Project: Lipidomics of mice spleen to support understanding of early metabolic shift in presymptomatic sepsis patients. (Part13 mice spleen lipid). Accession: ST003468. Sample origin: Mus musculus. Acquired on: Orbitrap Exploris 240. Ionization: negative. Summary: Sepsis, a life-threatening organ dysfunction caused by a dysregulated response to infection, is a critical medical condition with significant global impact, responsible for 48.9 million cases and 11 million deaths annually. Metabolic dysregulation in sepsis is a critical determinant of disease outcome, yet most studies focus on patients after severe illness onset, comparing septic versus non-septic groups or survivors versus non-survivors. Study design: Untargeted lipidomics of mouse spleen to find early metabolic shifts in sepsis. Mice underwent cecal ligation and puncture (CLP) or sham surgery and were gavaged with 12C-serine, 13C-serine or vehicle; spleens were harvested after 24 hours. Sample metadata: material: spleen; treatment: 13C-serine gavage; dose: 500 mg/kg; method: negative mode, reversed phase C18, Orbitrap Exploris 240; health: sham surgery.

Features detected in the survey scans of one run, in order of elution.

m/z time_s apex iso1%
217.866 211 1.7e5 -
759.987 212 8.7e5 73
785.092 212 8.2e5 60
717.105 212 2.8e5 -
770.017 212 2.7e5 77
734.095 212 2.0e5 62
741.062 212 1.1e6 67
707.076 212 7.7e5 60
795.963 212 6.2e5 70
714.055 214 2.3e5 46
695.129 214 1.7e5 44
681.078 215 1.2e6 51
689.974 215 7.4e5 48
700.002 215 6.1e5 49
744.049 215 3.3e5 58
693.969 215 2.6e5 37
734.019 215 2.5e5 -
261.892 215 1.6e5 -
710.031 215 1.5e5 61
681.942 215 1.5e5 48
736.017 216 2.3e5 -
207.837 216 4.0e5 -
219.845 217 5.9e5 -
221.842 217 3.9e5 -
621.111 218 7.2e5 45
630.007 218 4.0e5 50
640.036 218 3.4e5 50
205.840 218 4.2e5 -
209.834 218 1.5e5 -
215.868 220 2.7e5 -
804.013 220 1.9e5 63
257.819 220 1.6e5 -
255.822 221 1.6e5 -
822.062 223 1.3e6 -
848.008 223 6.7e5 -
870.047 223 5.7e5 51
797.164 223 3.1e5 -
521.081 224 6.0e5 -
775.065 224 2.8e5 -
746.167 225 1.2e6 72
865.502 225 9.2e5 58
203.074 225 6.7e5 -
763.157 225 6.2e5 75
731.066 225 5.9e5 -
841.172 225 5.9e5 52
433.102 225 5.5e5 -
508.122 225 5.4e5 -
783.096 225 5.2e5 77
440.889 225 4.8e5 -
431.104 225 4.6e5 -
745.117 225 3.5e5 -
317.072 225 3.5e5 -
844.149 225 3.4e5 -
790.175 225 3.3e5 -
1419.269 225 2.9e5 -
774.142 225 2.8e5 -
754.177 225 9.3e5 -
709.170 225 7.1e5 -
507.121 225 6.5e5 -
391.091 225 5.9e5 -
710.169 225 5.2e5 -
812.101 225 5.0e5 75
711.168 225 4.0e5 -
896.081 225 3.8e5 63
227.493 225 3.6e5 -
806.043 225 3.2e5 -
850.006 225 2.8e5 -
834.041 225 2.6e5 -
611.133 225 2.5e5 -
445.084 226 8.6e5 28
201.071 226 6.1e5 -
773.068 226 4.2e5 -
878.077 226 4.1e5 -
849.123 226 4.1e5 87
824.061 226 3.7e5 -
570.846 226 2.6e5 -
815.154 226 2.3e5 -
565.109 227 4.2e5 -
868.130 227 3.2e5 -
867.128 227 2.8e5 -
670.121 227 1.1e6 64
443.247 227 6.7e5 30
831.044 227 4.8e5 82
773.143 227 2.6e5 -
846.011 228 1.0e6 54
645.130 228 9.3e5 52
823.062 228 5.9e5 -
868.049 228 5.6e5 80
748.043 228 3.9e5 -
1347.243 228 3.4e5 107
1346.243 228 2.4e5 -
841.071 228 2.2e5 -
1350.241 228 1.9e5 -
744.047 229 1.4e6 57
754.076 229 9.2e5 56
844.014 229 7.2e5 71
849.009 229 3.3e5 -
816.072 229 3.1e5 -
715.125 229 2.6e5 -
835.042 229 1.7e5 -
734.018 229 6.3e5 71
568.112 229 2.8e5 34
738.014 229 2.7e5 58
843.146 229 2.5e5 -
578.141 230 2.7e5 55
559.216 231 2.6e5 39
721.126 233 6.3e5 65
772.043 233 1.6e5 -
748.146 234 4.0e5 65
804.014 234 2.3e5 67
795.982 234 1.9e5 48
505.051 234 1.8e5 36
793.985 234 1.7e5 58
841.502 236 1.2e6 57
256.955 236 4.2e5 -
221.025 236 2.4e5 -
299.002 236 2.4e5 -
217.866 236 1.9e5 -
502.138 236 1.8e5 31
783.113 237 4.6e5 62
721.149 237 2.2e5 -
261.892 237 1.9e5 -
210.950 237 4.9e5 -
831.093 237 4.0e5 59
493.242 237 3.2e5 32
215.868 237 2.6e5 -
850.017 237 2.2e5 61
839.990 238 2.3e5 65
734.018 238 2.1e5 -
736.016 239 2.0e5 53
221.889 241 2.8e5 -
867.517 241 1.8e5 53
671.099 242 1.3e6 62
519.103 242 6.8e5 49
297.047 242 6.5e5 -
448.099 242 5.0e5 20
454.134 242 4.3e5 29
383.189 242 3.8e5 42
744.137 242 3.6e5 72
412.192 242 3.3e5 27
743.139 242 3.0e5 -
447.064 242 2.9e5 37
249.978 242 2.8e5 -
402.163 242 2.7e5 26
445.085 242 2.6e5 -
468.186 242 2.1e5 -
373.045 242 2.1e5 33
225.897 242 1.6e5 -
505.051 242 1.4e6 37
202.079 242 1.1e6 11
667.141 242 9.2e5 65
849.110 242 5.3e5 69
821.116 242 4.0e5 76
504.116 242 2.5e5 23
219.892 242 2.5e5 -
711.148 242 2.0e5 63
421.226 242 1.9e5 -
229.920 242 1.8e5 -
748.147 243 1.1e6 62
685.151 243 9.0e5 65
203.087 243 3.2e5 -
495.221 243 2.5e5 34
310.931 243 2.1e5 -
784.068 244 1.0e6 69
235.926 244 3.0e5 -
655.159 244 1.1e6 65
774.039 244 9.9e5 57
725.121 244 7.8e5 -
755.115 244 7.8e5 59
731.155 244 5.0e5 72
645.130 245 2.2e5 66
947.181 245 1.5e5 68
922.077 246 2.9e5 82
904.153 246 1.6e5 84
803.143 246 3.1e5 -
935.107 246 1.6e5 53
431.032 247 8.5e5 31
521.082 247 5.4e5 49
510.197 247 5.0e5 26
546.174 247 4.7e5 24
593.122 247 3.9e5 48
719.149 247 3.5e5 65
461.116 247 3.2e5 45
604.461 247 2.9e5 37
816.075 247 2.2e5 76
870.046 247 1.8e5 42
868.048 247 1.6e5 69
745.117 248 8.4e5 62
859.111 248 3.6e5 76
783.090 248 2.0e5 -
655.068 249 2.8e5 66
844.036 249 2.4e5 71
667.194 249 2.0e5 -
781.093 249 1.8e5 -
668.194 249 1.5e5 48
752.047 250 1.2e6 42
768.109 250 7.5e5 57
519.103 250 5.4e5 -
762.072 250 3.9e5 32
711.161 250 3.5e5 56
1292.262 250 3.3e5 83
772.134 250 2.4e5 56
834.004 250 2.3e5 66
756.081 250 2.2e5 36
1290.263 250 2.1e5 120
798.034 250 2.0e5 67
815.081 250 1.7e5 -
753.208 250 1.5e5 64
740.020 250 8.7e5 50
738.022 250 7.4e5 53
744.048 250 6.1e5 61
727.122 250 3.0e5 -
771.058 250 2.0e5 68
521.103 250 1.5e5 30
803.104 251 5.8e5 76
734.018 252 3.4e5 63
736.016 252 3.8e5 58
843.517 254 2.2e5 58
669.119 256 1.6e5 51
341.049 256 2.2e5 -
255.822 256 1.8e5 -
829.095 256 1.8e5 -
595.101 256 1.7e5 53
219.845 258 6.6e5 -
861.489 258 2.2e5 51
834.005 258 5.4e5 73
221.842 258 4.2e5 -
815.081 258 4.0e5 75
844.035 258 3.2e5 73
859.112 258 2.7e5 69
785.089 259 1.5e5 53
655.067 260 1.6e5 53
867.518 260 4.9e5 64
843.517 260 1.9e5 -
798.127 261 4.9e5 -
854.497 261 3.5e5 54
801.128 261 2.8e5 -
574.451 261 1.8e5 -
719.104 261 1.7e5 -
924.037 261 1.3e6 83
789.144 261 8.3e5 65
938.090 261 4.1e5 70
731.066 261 3.6e5 52
934.065 261 3.0e5 84
930.061 261 2.6e5 72
792.142 261 2.3e5 -
780.116 261 1.7e5 -
849.111 262 3.1e5 77
819.517 262 2.8e5 68
461.116 262 2.4e5 -
869.009 262 1.9e5 80
975.967 262 1.6e5 79
975.024 262 1.5e5 90
963.992 263 1.7e5 70
937.014 263 1.6e5 52
905.978 263 1.2e6 66
903.980 263 7.4e5 79
871.008 263 2.4e5 -
879.116 263 2.1e5 65
912.014 263 1.9e5 -
804.106 264 1.4e6 80
779.115 264 2.9e5 -
653.088 264 2.3e5 47
781.114 264 2.2e5 -
974.026 264 1.9e5 -
507.121 264 1.5e5 41
799.131 265 7.4e5 55
824.145 265 4.1e5 63
860.066 265 1.4e6 84
875.142 265 1.3e6 71
791.143 265 4.8e5 -
203.087 265 4.7e5 -
886.013 265 3.9e5 84
339.200 265 2.7e5 -
913.013 265 1.9e5 -
203.074 265 1.9e5 -
797.126 266 7.7e5 -
722.049 266 5.8e5 55
888.011 266 4.7e5 73
717.104 266 3.3e5 -
782.042 266 2.8e5 60
718.106 266 2.5e5 -
297.047 266 2.3e5 -
1339.265 266 1.8e5 -
837.489 266 1.7e5 49
371.065 266 1.6e5 -
771.108 266 1.6e5 -
788.075 267 1.0e6 73
1097.201 267 1.0e6 89
1187.250 267 8.7e5 118
769.148 267 4.7e5 57
834.034 267 3.1e5 76
1116.212 267 2.6e5 -
521.082 267 2.1e5 55
746.026 267 2.1e5 -
1115.211 267 1.7e5 -
824.003 267 7.8e5 62
683.135 267 4.5e5 69
798.100 267 4.2e5 67
761.996 267 3.7e5 60
1025.162 267 3.2e5 87
805.075 267 2.7e5 58
729.025 267 2.6e5 49
718.995 267 2.5e5 62
778.050 267 2.4e5 -
567.088 267 1.7e5 -
1332.172 267 1.7e5 120
739.052 267 1.6e5 49
1118.209 267 1.6e5 -
772.109 267 1.5e5 -
753.964 268 1.4e6 58
639.127 268 1.0e6 57
593.122 268 9.2e5 53
815.973 268 6.4e5 60
780.045 268 6.3e5 49
953.121 268 5.5e5 78
813.975 268 5.4e5 69
772.025 268 3.2e5 58
779.048 268 2.3e5 -
776.971 268 1.6e5 -
1324.144 268 1.6e5 80
695.129 269 6.0e5 53
786.998 269 3.1e5 49
905.519 269 1.6e5 74
704.025 269 3.5e5 56
714.054 269 3.0e5 62
618.477 270 2.0e5 40
346.177 271 4.1e5 20
519.103 274 3.1e5 43
843.517 275 6.7e5 62
789.144 275 3.1e5 -
790.144 275 2.6e5 67
205.840 275 3.9e5 -
819.518 275 2.6e5 50
207.837 277 4.2e5 -
734.018 277 1.6e5 -
744.047 277 3.5e5 54
725.121 277 2.9e5 63
830.497 277 2.4e5 47
848.058 278 8.1e5 70
829.134 278 4.9e5 73
579.070 278 3.2e5 44
669.120 278 3.1e5 63
341.049 278 2.2e5 -
858.087 279 6.7e5 68
215.868 279 2.6e5 -
257.819 280 1.8e5 -
869.533 281 5.5e5 51
881.518 281 1.7e5 58
695.129 282 3.1e5 47
704.025 282 1.7e5 -
920.030 283 1.0e6 -
897.080 283 7.0e5 -
908.059 283 2.7e5 -
917.166 283 2.6e5 -
924.023 283 2.2e5 -
941.146 283 1.8e5 -
731.066 284 4.5e5 -
880.061 284 3.5e5 -
886.122 284 3.0e5 -
744.139 284 2.9e5 -
795.518 285 3.9e5 -
732.067 285 3.9e5 -
848.088 285 3.8e5 -
847.086 285 3.2e5 -
796.522 285 5.4e5 -
227.494 285 4.2e5 -
952.095 285 3.1e5 -
845.164 285 2.6e5 85
203.074 286 1.1e6 -
857.115 286 6.1e5 69
837.174 286 6.0e5 -
201.071 286 4.9e5 -
924.142 286 4.2e5 -
915.191 286 3.8e5 82
434.872 286 3.0e5 -
201.052 286 2.9e5 -
828.196 287 7.6e5 -
838.175 287 5.8e5 78
581.140 287 5.7e5 -
243.053 287 5.3e5 -
871.183 287 5.2e5 73
925.142 287 4.5e5 -
783.188 287 4.4e5 -
200.802 287 3.6e5 -
970.100 287 3.3e5 -
849.086 287 3.1e5 -
461.115 287 2.6e5 -
248.900 287 2.1e5 -
921.030 287 7.2e5 89
784.188 287 3.9e5 -
909.064 287 3.5e5 -
887.116 287 3.5e5 -
847.161 287 3.5e5 -
886.114 287 3.3e5 -
942.148 287 2.9e5 -
823.185 288 7.0e5 73
310.931 288 3.0e5 -
953.097 288 2.9e5 -
919.032 288 5.0e5 -
